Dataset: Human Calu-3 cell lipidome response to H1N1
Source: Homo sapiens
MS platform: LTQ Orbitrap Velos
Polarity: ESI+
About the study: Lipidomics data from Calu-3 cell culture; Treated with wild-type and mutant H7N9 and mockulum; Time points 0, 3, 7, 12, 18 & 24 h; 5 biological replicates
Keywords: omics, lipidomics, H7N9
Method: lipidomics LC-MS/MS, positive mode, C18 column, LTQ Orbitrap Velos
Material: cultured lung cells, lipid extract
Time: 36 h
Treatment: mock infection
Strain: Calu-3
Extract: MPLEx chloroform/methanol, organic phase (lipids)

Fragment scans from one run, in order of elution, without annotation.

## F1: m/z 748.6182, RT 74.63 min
184.044, 100
185.043, 14
212.200, 2
354.714, 2
364.275, 2
390.404, 2
458.143, 4
465.460, 2
491.389, 7
492.468, 2
538.446, 3
548.324, 4
579.972, 2
595.625, 3
610.504, 2
611.321, 3
617.318, 2
621.163, 2
658.571, 3
702.166, 4
704.645, 3
718.789, 3
720.820, 5
723.070, 3
723.803, 4
724.874, 9
730.501, 26
731.666, 4
739.644, 4
744.226, 3

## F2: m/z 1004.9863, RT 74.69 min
389.863, 4
564.792, 7
567.582, 4
590.943, 4
591.644, 6
592.747, 11
593.541, 6
620.595, 10
621.677, 6
637.647, 4
648.781, 13
649.796, 15
675.891, 6
676.707, 11
677.820, 10
703.979, 7
704.795, 23
705.781, 19
723.877, 4
730.935, 21
731.781, 30
745.822, 7
892.825, 5
944.594, 7
945.603, 4
963.080, 9
965.259, 8
966.247, 13
967.078, 8
968.735, 6
970.164, 10
986.320, 6
987.257, 20
988.108, 100
995.225, 5
995.923, 4

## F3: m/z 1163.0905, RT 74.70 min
280.340, 14
329.014, 12
388.030, 22
389.348, 12
412.483, 9
537.662, 11
715.634, 30
742.866, 46
813.809, 9
838.066, 20
861.580, 17
890.226, 36
923.082, 9
987.832, 24
989.495, 12
1016.103, 26
1063.575, 19
1076.327, 27
1080.203, 22
1083.073, 12
1091.090, 15
1103.385, 45
1105.270, 48
1107.505, 25
1114.155, 47
1116.904, 18
1120.478, 71
1121.251, 46
1122.332, 69
1124.330, 27
1128.241, 38
1131.333, 27
1144.255, 15
1145.340, 100
1146.390, 41
1153.909, 29

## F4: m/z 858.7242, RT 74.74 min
184.037, 100
185.131, 26
186.089, 3
297.275, 4
504.408, 3
553.458, 2
575.625, 6
590.836, 6
593.485, 3
596.620, 7
601.793, 3
603.445, 2
606.644, 4
608.201, 2
617.618, 2
629.714, 2
754.799, 2
775.653, 7
777.222, 2
789.203, 3
798.856, 3
799.959, 3
800.773, 10
805.995, 6
815.521, 8
816.638, 4
818.922, 4
822.050, 5
824.134, 6
826.640, 2
835.550, 9
840.280, 6
840.885, 28
841.536, 7
844.500, 5
850.516, 5

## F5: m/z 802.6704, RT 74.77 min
182.023, 2
184.031, 100
412.382, 2
448.210, 2
482.678, 3
546.999, 2
560.668, 2
619.696, 3
726.704, 2
728.418, 3
732.105, 2
743.037, 4
744.912, 2
758.429, 3
767.156, 2
770.946, 4
773.118, 2
777.845, 6
779.094, 3
784.810, 13

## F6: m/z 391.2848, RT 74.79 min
71.063, 6
113.056, 29
148.957, 83
166.975, 16
261.001, 21
279.101, 100
373.306, 2

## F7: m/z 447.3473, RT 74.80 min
99.078, 12
141.075, 73
148.999, 5
288.250, 7
289.198, 100
307.147, 33
429.340, 8
430.219, 3

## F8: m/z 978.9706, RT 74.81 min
283.251, 6
463.332, 10
555.418, 6
564.039, 10
565.763, 7
566.993, 9
574.549, 46
592.577, 17
593.570, 7
621.832, 15
630.791, 6
633.613, 16
649.739, 12
654.429, 6
674.703, 7
677.851, 31
678.816, 20
679.841, 23
691.289, 11
701.692, 14
704.093, 13
704.885, 39
705.817, 73
707.856, 6
719.930, 6
858.782, 7
866.661, 12
918.282, 14
918.976, 17
936.943, 9
937.950, 10
940.151, 18
943.654, 12
960.938, 61
961.920, 100
962.658, 12

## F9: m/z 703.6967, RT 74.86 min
151.143, 7
165.144, 13
177.131, 7
197.221, 6
207.121, 6
219.143, 12
247.115, 9
251.261, 11
289.232, 20
307.246, 100
309.162, 16
317.183, 6
337.231, 17
351.374, 5
365.342, 12
391.470, 25
419.401, 6
433.446, 16
437.477, 22
493.440, 6
503.317, 4
504.494, 14
515.441, 6
545.359, 6
547.846, 5
577.557, 5
627.758, 6
633.519, 10
641.764, 5
643.721, 8
647.707, 7
657.652, 5
679.777, 11
684.645, 22
685.464, 50
686.587, 11

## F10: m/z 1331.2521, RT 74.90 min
353.263, 8
367.406, 7
373.433, 6
409.271, 5
454.451, 7
476.457, 5
477.416, 5
545.499, 6
558.532, 7
566.616, 5
619.412, 5
668.828, 5
684.638, 6
685.826, 6
693.627, 4
723.768, 5
733.636, 5
734.621, 4
862.982, 4
876.795, 6
901.248, 5
908.738, 4
918.108, 7
940.107, 7
983.073, 6
1055.654, 5
1091.508, 6
1109.070, 5
1131.327, 5
1167.057, 5
1221.570, 6
1230.580, 6
1269.011, 8
1272.370, 9
1297.290, 6
1315.292, 100

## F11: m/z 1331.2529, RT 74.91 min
287.184, 45
531.671, 19
557.410, 32
558.779, 11
756.000, 19
759.738, 23
767.813, 38
794.193, 34
855.973, 13
886.404, 24
898.198, 19
908.370, 20
920.836, 18
962.925, 22
979.626, 18
1021.224, 22
1033.889, 24
1056.146, 20
1090.349, 20
1106.299, 32
1108.277, 12
1164.161, 30
1257.492, 37
1267.911, 23
1270.911, 27
1272.577, 22
1273.420, 45
1275.653, 35
1285.598, 31
1286.505, 95
1291.648, 33
1294.823, 43
1301.648, 19
1312.484, 53
1314.151, 100
1314.930, 59

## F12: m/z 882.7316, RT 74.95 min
183.999, 100
599.631, 7
600.624, 2
614.580, 4
616.589, 8
625.636, 4
627.715, 3
642.592, 3
699.786, 3
822.710, 2
823.750, 2
839.797, 3
857.437, 2
864.933, 6
865.644, 2

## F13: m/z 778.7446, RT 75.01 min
134.014, 4
181.061, 3
184.073, 100
185.076, 26
186.078, 8
280.012, 3
337.813, 4
397.163, 3
482.350, 3
657.299, 4

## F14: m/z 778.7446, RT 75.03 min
184.004, 13
184.995, 9
185.918, 15
210.165, 11
392.395, 16
464.406, 10
479.561, 13
522.872, 11
530.604, 12
535.769, 13
540.587, 40
551.596, 23
573.252, 15
579.189, 13
595.613, 16
637.778, 16
658.361, 17
698.348, 9
706.510, 25
717.356, 21
718.684, 33
719.304, 18
720.692, 11
735.778, 10
737.038, 13
744.872, 23
746.168, 61
749.004, 15
750.766, 27
753.268, 16
755.986, 41
760.723, 100
761.682, 38
763.092, 11
763.871, 13
769.518, 23

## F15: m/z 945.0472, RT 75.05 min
302.299, 6
456.284, 9
473.391, 6
482.686, 7
518.368, 5
574.406, 6
577.661, 7
597.612, 7
617.691, 7
622.890, 6
631.747, 11
645.942, 5
663.711, 5
700.585, 5
727.541, 5
733.355, 6
761.986, 11
773.762, 15
810.707, 16
848.907, 5
857.823, 6
866.660, 5
868.776, 9
878.655, 9
882.102, 8
884.874, 27
885.750, 12
900.303, 9
902.823, 5
905.098, 7
908.961, 9
910.081, 14
914.035, 8
926.953, 100
927.960, 68
930.446, 6

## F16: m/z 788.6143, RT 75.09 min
184.021, 100
185.065, 4
185.777, 2
603.591, 4
644.299, 3
660.113, 4
728.527, 8
729.537, 3
759.220, 4
764.892, 4
766.974, 4
770.584, 14
771.777, 9

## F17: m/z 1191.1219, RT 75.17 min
356.186, 11
486.184, 8
547.575, 8
673.769, 10
795.412, 8
865.543, 8
877.954, 7
890.034, 59
908.677, 12
960.260, 9
974.159, 19
974.977, 8
1096.797, 10
1120.231, 24
1129.167, 10
1130.386, 32
1131.175, 28
1131.969, 20
1135.724, 15
1136.589, 9
1140.457, 11
1143.324, 22
1146.691, 21
1148.292, 26
1149.248, 40
1150.367, 22
1160.167, 66
1162.237, 20
1163.494, 25
1169.374, 7
1171.397, 9
1172.383, 48
1173.371, 100
1174.487, 7
1175.488, 13
1187.756, 10

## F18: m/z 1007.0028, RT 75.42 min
577.596, 17
621.710, 26
649.840, 32
659.368, 20
663.777, 13
678.783, 17
679.828, 17
699.969, 25
705.674, 33
707.773, 12
732.939, 17
733.879, 62
755.111, 18
883.768, 14
901.573, 15
915.916, 15
920.949, 12
921.771, 16
922.988, 13
928.531, 19
942.746, 18
943.868, 15
946.838, 23
947.835, 21
963.299, 58
964.997, 15
966.106, 18
967.348, 18
970.901, 14
971.575, 15
977.336, 15
978.579, 14
980.062, 13
988.712, 100
989.804, 88
990.945, 15

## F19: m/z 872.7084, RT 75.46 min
183.977, 100
184.945, 3
309.181, 3
492.284, 3
504.453, 2
573.587, 4
575.548, 8
599.651, 4
687.646, 9
801.700, 2
812.672, 4
813.752, 3
814.973, 2
832.252, 2
834.061, 2
837.923, 2
843.318, 3
854.760, 18
855.656, 17

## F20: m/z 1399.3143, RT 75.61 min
478.853, 8
537.842, 8
547.608, 10
597.652, 10
643.857, 10
668.840, 7
700.501, 9
790.822, 9
815.948, 12
845.823, 9
849.062, 9
886.812, 7
906.887, 11
928.895, 9
954.233, 11
985.024, 12
987.012, 15
1050.975, 7
1054.906, 8
1151.568, 11
1165.105, 11
1231.747, 9
1241.858, 8
1247.338, 10
1289.434, 13
1312.584, 9
1317.834, 9
1331.674, 9
1339.414, 11
1345.417, 13
1352.422, 15
1356.091, 10
1365.336, 10
1382.055, 33
1383.389, 100
1384.203, 16

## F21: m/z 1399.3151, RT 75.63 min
389.059, 10
481.323, 21
491.600, 14
571.850, 16
575.624, 17
726.892, 18
728.486, 22
735.906, 11
773.865, 17
817.811, 33
823.812, 21
836.005, 14
845.063, 16
903.771, 15
906.465, 10
952.044, 16
1028.022, 14
1094.233, 26
1096.069, 22
1103.497, 21
1144.249, 32
1175.407, 11
1217.245, 10
1266.594, 30
1335.251, 19
1339.636, 36
1340.599, 21
1341.508, 9
1342.599, 21
1347.625, 25
1357.580, 20
1368.166, 18
1380.509, 56
1381.510, 27
1382.445, 100
1383.939, 10

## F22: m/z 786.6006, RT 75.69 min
183.992, 100
392.326, 3
768.665, 8
769.612, 6

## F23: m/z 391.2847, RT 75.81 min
71.100, 7
113.073, 34
148.964, 88
166.986, 19
261.010, 27
279.102, 100
373.161, 5

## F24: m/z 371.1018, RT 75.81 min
149.045, 4
195.035, 2
266.999, 17
268.978, 5
281.051, 5
285.010, 100
299.062, 6
339.039, 3
355.070, 57

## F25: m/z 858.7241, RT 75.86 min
183.996, 100
184.978, 15
186.080, 5
840.144, 4
841.086, 8
841.712, 10

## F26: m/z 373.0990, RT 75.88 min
135.116, 4
149.157, 3
159.149, 3
187.097, 5
191.876, 3
213.847, 3
228.901, 6
242.729, 3
244.005, 3
249.807, 2
249.822, 2
266.996, 5
268.996, 21
270.975, 3
273.977, 6
283.046, 4
285.009, 25
286.010, 19
287.007, 100
301.060, 5
315.005, 9
326.826, 3
341.032, 4
353.169, 3
357.068, 91
362.950, 3

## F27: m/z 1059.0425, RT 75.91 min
226.767, 33
393.246, 30
456.369, 29
501.947, 16
527.097, 21
556.116, 17
605.474, 16
645.629, 19
750.538, 16
802.807, 25
806.479, 29
820.852, 40
867.296, 17
921.405, 22
931.647, 23
943.774, 21
947.011, 22
956.936, 23
986.990, 62
999.397, 43
1007.428, 44
1008.101, 43
1009.233, 22
1010.009, 42
1012.552, 39
1016.823, 16
1022.392, 32
1023.302, 100
1027.483, 23
1034.739, 44
1037.372, 16
1038.157, 42
1041.166, 41
1042.018, 30
1050.577, 68
1056.766, 67

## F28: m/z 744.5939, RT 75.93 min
183.988, 100
396.472, 3
427.243, 2
480.339, 3
504.414, 7
590.731, 2
603.607, 53
660.724, 3
683.638, 3
684.592, 5
686.203, 3
686.933, 3
700.444, 2
701.524, 2
708.125, 3
721.808, 3
725.806, 15
726.694, 24
727.594, 10
734.995, 8

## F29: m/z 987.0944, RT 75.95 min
388.105, 5
390.015, 5
573.512, 5
575.571, 16
577.626, 7
600.424, 7
603.664, 45
629.193, 4
631.503, 4
634.251, 6
658.145, 4
677.842, 5
685.617, 5
687.776, 69
688.706, 5
689.576, 7
715.738, 5
730.763, 8
732.280, 7
745.860, 4
814.798, 5
848.983, 5
863.792, 3
900.450, 6
901.775, 3
926.579, 11
927.261, 10
928.230, 9
943.228, 5
944.370, 6
950.828, 6
951.772, 9
967.692, 4
968.978, 21
970.044, 100
970.801, 6

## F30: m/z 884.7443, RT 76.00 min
184.018, 100
184.967, 6
393.434, 3
394.715, 3
504.513, 4
506.578, 3
507.474, 2
509.472, 3
529.644, 3
599.493, 4
601.741, 5
616.514, 3
617.785, 6
618.773, 3
621.315, 2
628.252, 3
707.649, 2
742.678, 3
743.906, 2
770.786, 3
772.980, 8
822.732, 3
823.685, 3
824.621, 5
825.722, 7
843.030, 5
849.213, 3
851.035, 5
852.467, 7
854.257, 4
856.105, 2
866.001, 5
866.982, 25
867.847, 14
868.875, 3
874.104, 2

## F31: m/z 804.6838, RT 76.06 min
184.037, 100
185.070, 4
547.512, 3
591.463, 5
663.556, 3
744.811, 2
745.557, 4
786.559, 8
787.754, 4

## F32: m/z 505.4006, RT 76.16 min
263.181, 3
281.032, 5
282.978, 3
305.285, 5
375.195, 2
379.292, 5
385.363, 4
387.145, 3
392.423, 6
405.380, 3
406.438, 3
417.455, 3
425.235, 6
428.461, 4
429.359, 3
445.371, 19
446.269, 5
447.199, 11
448.299, 3
459.411, 5
460.330, 5
461.470, 4
462.691, 4
463.366, 3
464.072, 3
469.439, 13
470.403, 4
473.409, 4
475.417, 4
477.404, 4
478.270, 4
487.447, 100
488.348, 40
489.173, 3
496.714, 16
497.523, 3

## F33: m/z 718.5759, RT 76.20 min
184.038, 100
281.291, 6
284.305, 6
361.315, 7
376.074, 5
388.192, 4
444.504, 5
471.480, 10
523.306, 5
562.788, 9
573.653, 7
579.340, 17
593.316, 30
597.643, 4
617.021, 8
658.534, 15
659.377, 8
671.303, 4
673.995, 5
681.794, 8
683.827, 5
685.473, 4
686.327, 5
688.860, 12
699.535, 18
700.666, 15
702.000, 12

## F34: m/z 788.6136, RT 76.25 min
183.987, 100
185.052, 13
186.112, 3
524.482, 4
603.548, 4
675.012, 3
725.660, 2
729.483, 6
752.672, 4
753.870, 3
757.457, 3
764.128, 3
770.669, 11
771.681, 8

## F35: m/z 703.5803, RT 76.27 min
177.113, 3
183.983, 100
269.114, 4
339.181, 4
340.280, 6
361.085, 3
364.114, 16
365.248, 17
373.419, 3
430.043, 3
451.521, 6
475.496, 3
493.437, 3
503.393, 10
504.427, 28
509.373, 4
577.560, 5
589.558, 3
601.740, 3
605.677, 6
622.801, 4
629.558, 5
643.257, 9
644.484, 8
645.329, 6
657.695, 5
659.459, 4
660.586, 5
667.658, 8
668.406, 6
675.323, 8
682.131, 6
685.486, 60
686.586, 29
689.475, 3
694.635, 12

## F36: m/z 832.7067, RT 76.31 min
183.970, 100
184.959, 22
186.006, 7
281.110, 2
355.224, 8
429.259, 3
503.152, 3
511.506, 2
576.528, 3
773.527, 3
814.563, 4
815.615, 10

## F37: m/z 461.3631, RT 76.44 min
99.104, 15
113.055, 9
141.159, 78
267.105, 7
289.247, 90
303.204, 59
307.137, 35
309.237, 7
321.213, 36
331.314, 6
347.279, 16
351.162, 7
360.365, 10
363.301, 9
373.090, 17
377.353, 13
379.339, 14
384.224, 9
385.306, 8
401.260, 27
402.109, 17
403.349, 19
404.196, 14
405.345, 17
415.131, 12
417.281, 17
418.354, 21
419.335, 14
425.284, 17
430.375, 11
443.315, 100
444.341, 85
445.402, 34
452.527, 26
453.286, 8
459.379, 8

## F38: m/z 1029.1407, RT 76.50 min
233.042, 7
351.320, 10
358.314, 8
389.986, 16
426.007, 9
530.465, 7
645.445, 7
646.525, 9
734.866, 7
743.260, 10
747.367, 15
844.708, 9
852.799, 8
855.388, 8
856.300, 7
870.257, 8
887.634, 8
895.003, 8
944.758, 12
948.378, 12
951.759, 9
968.057, 7
968.838, 21
969.809, 37
970.821, 18
974.912, 13
984.193, 11
985.220, 12
991.270, 10
992.142, 10
993.697, 7
995.111, 20
1010.501, 31
1011.291, 84
1012.214, 100
1020.361, 13

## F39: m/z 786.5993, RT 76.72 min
184.018, 100
322.395, 2
392.334, 4
522.462, 5
669.342, 3
698.115, 3
727.480, 3
755.927, 2
758.809, 2
768.465, 8
769.566, 5

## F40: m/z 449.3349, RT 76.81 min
99.086, 4
141.140, 15
142.144, 11
143.124, 3
150.007, 4
177.118, 4
205.210, 5
211.150, 4
275.140, 6
290.164, 24
291.115, 20
295.361, 3
309.364, 8
317.271, 4
319.344, 5
325.266, 5
346.995, 4
349.221, 6
351.393, 4
361.128, 5
373.338, 4
389.325, 20
390.128, 3
391.095, 19
401.135, 3
403.452, 4
404.280, 3
405.224, 5
406.149, 3
408.062, 9
413.426, 19
421.118, 9
428.205, 4
431.436, 100
432.283, 29
433.205, 10
